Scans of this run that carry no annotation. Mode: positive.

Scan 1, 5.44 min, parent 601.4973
159.115	4
179.112	12
245.224	20
261.221	7
265.174	6
285.220	13
318.210	6
339.296	9
375.268	6
494.073	9
519.323	7
583.267	10
583.474	19
601.504	100

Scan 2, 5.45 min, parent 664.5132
81.071	100
285.237	50
345.242	20
391.251	18
405.225	53
445.369	55
521.461	24
608.401	78
611.463	59
646.518	17

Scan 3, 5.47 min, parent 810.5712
187.149	9
306.276	21
338.337	21
347.260	14
449.251	52
473.310	13
623.505	13
625.506	26
669.465	21
669.541	22
752.525	11
792.554	28
793.611	12
810.567	100

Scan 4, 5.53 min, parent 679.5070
161.095	35
161.131	47
228.266	49
369.228	64
449.285	71
545.508	100
548.529	11
629.472	29
661.477	69

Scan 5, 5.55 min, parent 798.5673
86.097	18
125.094	4
184.072	4
185.077	6
309.278	9
447.347	6
496.335	17
553.500	4
609.194	3
624.500	7
626.525	6
638.474	4
780.544	16
798.556	100

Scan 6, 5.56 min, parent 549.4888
67.053	52
89.004	18
93.071	12
95.087	15
107.051	44
119.016	14
135.121	54
153.089	17
213.119	23
341.016	22
401.983	16
428.332	18
461.214	16
549.489	100

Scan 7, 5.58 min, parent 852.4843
86.096	8
184.072	100
185.077	9
251.058	5
510.206	6
524.244	7
576.410	11
576.505	7
611.385	7
667.521	5
765.444	49
765.861	7
766.441	12
852.473	95

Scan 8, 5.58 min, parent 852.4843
86.095	12
184.073	52
575.502	28
576.500	5
590.365	10
696.414	9
723.531	5
734.560	12
765.436	19
799.644	5
833.575	6
834.576	17
835.573	6
852.476	100

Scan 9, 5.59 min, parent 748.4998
175.149	51
184.071	70
208.030	98
240.183	33
327.201	34
328.257	35
373.107	75
385.276	100
386.284	32
415.035	60
481.166	50
565.415	36
713.510	68
730.560	30

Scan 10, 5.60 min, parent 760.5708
100.111	20
112.082	18
184.075	11
187.111	10
311.278	12
315.331	9
335.252	13
459.279	18
575.503	9
579.098	9
602.522	11
619.472	43
620.480	12
760.578	100

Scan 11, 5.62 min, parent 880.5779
184.072	100
283.019	20
621.484	9
693.425	8
777.526	6
778.534	5
782.488	5
808.546	5
822.515	6
834.568	5
863.624	7
880.576	81

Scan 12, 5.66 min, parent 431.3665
73.045	25
137.055	29
141.116	37
166.096	23
167.068	100
177.112	49
207.099	29
259.169	28
293.241	28
319.259	20
343.223	20
344.271	29
371.335	29
375.317	21

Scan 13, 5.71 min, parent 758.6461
97.065	11
184.073	27
185.074	6
315.339	100
327.224	6
569.540	5
570.547	33
576.501	6
699.437	6

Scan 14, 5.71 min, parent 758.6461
73.028	25
89.058	11
100.110	16
111.089	15
184.072	20
315.339	68
333.353	9
346.330	5
569.540	13
570.545	100
573.560	7
699.427	10
740.620	5

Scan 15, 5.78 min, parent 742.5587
85.100	8
183.041	7
184.073	23
225.220	5
343.000	4
346.329	6
570.545	100
571.562	5
600.506	5
627.510	4

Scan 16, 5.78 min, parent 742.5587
186.078	6
379.226	16
570.546	100
571.550	27

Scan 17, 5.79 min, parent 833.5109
109.102	15
150.101	23
166.070	20
184.072	100
185.076	26
186.075	27
230.107	19
398.243	11
626.522	25
633.423	14
649.518	58
692.471	34
790.441	11
833.505	89

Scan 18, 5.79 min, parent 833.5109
85.030	12
100.087	25
281.048	7
428.160	12
501.180	8
510.491	30
623.504	11
626.517	8
648.453	9
649.519	41
746.480	10
774.427	6
815.530	9
833.502	100

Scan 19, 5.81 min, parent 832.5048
72.051	7
184.074	100
185.075	26
186.077	15
187.084	4
208.000	13
646.477	4
647.493	5
691.468	7
789.445	7
832.503	20

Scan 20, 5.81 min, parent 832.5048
184.072	83
185.075	34
186.080	12
207.994	13
336.154	16
590.373	6
673.426	5
798.249	7
827.537	11
832.499	100

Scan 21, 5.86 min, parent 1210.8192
259.169	100
260.165	5
472.239	6
803.502	7
1045.632	6
1063.649	14
1081.631	11

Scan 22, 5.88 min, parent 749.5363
86.098	14
133.085	14
184.072	100
306.203	4
309.190	5
535.975	6
577.516	44
578.529	17
691.419	7

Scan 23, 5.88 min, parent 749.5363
184.072	100
191.109	35
210.140	15
276.240	13
281.051	15
577.518	42
578.526	7
691.433	4
749.543	8

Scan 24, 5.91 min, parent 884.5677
121.098	60
184.072	98
185.074	30
186.076	10
283.019	47
328.290	30
385.274	22
603.526	34
625.517	100
743.473	7
802.538	78
803.462	17

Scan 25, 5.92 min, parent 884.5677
267.212	21
283.023	100
287.237	19
555.286	44
624.494	17
625.509	48
663.451	20
719.661	32
802.543	66
827.524	39

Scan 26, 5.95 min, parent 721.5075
69.069	26
184.074	100
336.225	14
580.478	14
606.548	18

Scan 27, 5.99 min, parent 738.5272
184.072	99
476.284	10
597.490	100
598.494	34
598.773	7
623.500	8
624.514	7
720.635	16

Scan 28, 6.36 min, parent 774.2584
184.073	100
185.076	21
281.050	9
341.016	7
355.068	15
371.103	4
429.089	16

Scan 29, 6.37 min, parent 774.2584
184.073	100
185.075	8
223.064	9
281.048	12
297.081	11
355.069	20
371.100	39
390.271	6
429.088	8
445.121	12
577.121	4
633.521	5
774.255	13

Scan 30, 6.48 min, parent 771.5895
86.095	6
120.966	7
184.072	100
716.587	8
760.580	24
761.586	9

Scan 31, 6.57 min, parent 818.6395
95.082	4
184.073	84
367.261	5
677.550	100
678.554	16
760.584	68

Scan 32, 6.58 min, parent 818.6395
117.067	4
184.073	24
186.076	5
311.230	10
567.061	4
677.551	100
678.551	13
760.585	90
761.576	15

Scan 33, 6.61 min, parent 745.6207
60.078	5
69.070	4
71.086	4
184.072	62
185.077	4
603.535	6
604.537	100
605.542	10
745.611	8

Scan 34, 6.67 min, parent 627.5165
175.149	100
204.183	26
303.227	43
314.351	37
341.307	87
343.380	36
402.054	49
610.571	29

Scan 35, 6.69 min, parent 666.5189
266.998	2
311.235	7
337.282	6
339.290	5
352.229	18
429.092	13
498.269	5
553.335	16
554.343	3
579.443	11
610.398	27
630.630	6
666.515	100

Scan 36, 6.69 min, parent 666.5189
100.111	5
135.115	5
177.112	8
295.241	2
311.236	4
385.144	3
429.090	5
553.334	2
554.352	2
571.333	3
609.394	4
610.396	9
666.511	100

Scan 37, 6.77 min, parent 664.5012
383.146	13
441.199	10
474.993	8
495.267	21
496.269	58
514.982	9
551.322	37
552.331	100
553.322	4
554.204	9
608.293	7
608.391	89
664.492	13

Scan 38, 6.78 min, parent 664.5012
327.079	16
496.267	23
552.328	40
608.394	100
609.393	17
629.539	7

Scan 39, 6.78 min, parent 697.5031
73.048	26
104.990	11
269.218	19
341.020	5
424.310	10
615.492	100
615.935	9
616.501	55

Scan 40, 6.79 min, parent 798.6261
149.131	16
155.145	18
184.072	100
221.224	33
279.159	9
321.240	11
509.289	26
600.577	9
602.504	15
657.568	87
751.518	18
755.505	9
784.582	21
788.617	21

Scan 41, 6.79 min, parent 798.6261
184.073	100
185.076	6
657.566	59
658.757	7
675.606	6
722.214	9
739.526	9
751.519	13
780.634	21
784.562	17
785.578	46
785.981	11
786.573	12
788.600	11

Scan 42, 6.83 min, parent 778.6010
86.095	40
184.074	80
185.075	26
186.082	100
341.099	23
387.286	26
388.293	27
392.295	32
510.295	79
522.138	30
592.142	46
637.519	38
637.556	60
719.453	27

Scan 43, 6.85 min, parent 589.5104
97.098	21
124.118	100
273.302	16
346.333	66
560.546	64

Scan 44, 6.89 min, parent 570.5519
177.107	6
203.125	8
371.222	59
552.509	5
553.436	6
570.548	100

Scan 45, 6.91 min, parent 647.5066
91.055	7
96.088	6
135.113	4
145.098	3
191.143	4
199.149	3
269.191	10
327.295	9
336.255	6
379.135	3
526.884	7
613.547	7
631.525	2
647.505	100

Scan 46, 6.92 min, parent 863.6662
184.072	100
186.076	5
198.085	8
355.065	7
680.554	4
788.617	10
789.614	5

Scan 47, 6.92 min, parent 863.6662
184.072	99
341.015	13
532.362	8
545.386	21
609.442	7
613.489	11
664.609	7
730.156	9
782.564	8
788.616	30
789.622	9
789.670	14
806.569	19
863.673	100

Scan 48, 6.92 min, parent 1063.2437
356.065	23
359.067	10
371.101	8
373.106	8
374.098	6
429.088	7
434.079	18
435.073	8
446.122	13
450.107	12
522.134	5
617.517	7
1045.758	8
1063.228	100

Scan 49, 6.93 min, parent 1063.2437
297.081	8
347.017	10
356.073	7
372.100	7
373.098	15
374.103	10
431.093	9
446.132	8
522.122	7
617.510	9
779.569	9
915.094	5
961.331	12
1063.231	100

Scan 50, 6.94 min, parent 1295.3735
221.085	17
281.051	40
341.018	17
355.071	100
356.071	43
371.102	96
372.104	30
373.098	16
429.088	57
430.091	25
431.090	15
445.122	34
446.122	24
503.108	23

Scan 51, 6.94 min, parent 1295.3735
221.087	25
223.062	34
281.053	27
355.071	95
369.124	17
371.102	100
372.100	28
429.089	84
430.089	55
445.122	34
503.111	38
504.102	22
519.141	16
890.239	21

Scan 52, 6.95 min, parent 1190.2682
281.053	16
341.017	19
355.073	98
371.098	100
415.037	18
429.085	24
445.122	54
489.054	16
520.135	27
564.031	15
619.508	18
638.098	15
716.088	26
1190.262	24

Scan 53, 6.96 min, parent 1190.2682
147.066	9
295.107	10
355.067	29
356.062	22
371.103	32
400.980	11
445.123	59
563.067	24
618.507	22
619.524	11
623.069	9
643.524	10
1067.144	17
1190.256	100

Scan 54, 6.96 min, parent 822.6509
184.073	100
268.001	4
681.586	5
822.642	67

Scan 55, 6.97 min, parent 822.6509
91.054	8
184.074	73
595.501	4
681.583	17
805.650	4
822.643	100

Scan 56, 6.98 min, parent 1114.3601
281.054	14
341.023	9
355.069	100
356.067	13
371.102	82
429.089	39
431.086	7
431.168	8
445.120	40
503.106	19
503.321	6
505.100	7
519.133	11
577.129	14

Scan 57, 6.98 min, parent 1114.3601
73.048	16
221.084	15
265.109	19
281.051	29
341.014	14
355.068	72
371.102	61
429.089	32
443.137	14
445.122	57
503.108	25
1037.262	22
1038.258	16
1114.360	100

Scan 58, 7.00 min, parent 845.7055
184.073	100
185.076	10
286.242	5
341.011	6
662.586	4
684.647	4
786.573	8

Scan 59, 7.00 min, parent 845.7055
146.983	5
184.075	41
279.231	8
348.261	10
465.353	16
479.359	12
503.102	6
547.456	15
551.491	4
571.427	4
683.637	18
787.592	9
828.684	4
845.694	100

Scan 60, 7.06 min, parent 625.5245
69.068	8
71.084	14
91.053	7
113.094	7
119.085	6
131.083	8
313.273	9
327.290	60
339.288	76
353.310	9
367.320	10
590.520	8
591.536	100
625.518	72

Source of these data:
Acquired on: 6560 Q-TOF LC/MS
Study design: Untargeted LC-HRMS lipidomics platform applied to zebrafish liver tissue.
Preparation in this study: Lipid extraction of zebrafish liver; LC-MS/MS on an Agilent 6560 ion mobility Q-TOF, MS2 acquisition of pooled QC samples.
Run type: pooled QC
Project: Lipidomics of zebrafish liver tissues
Tags: lipidomics
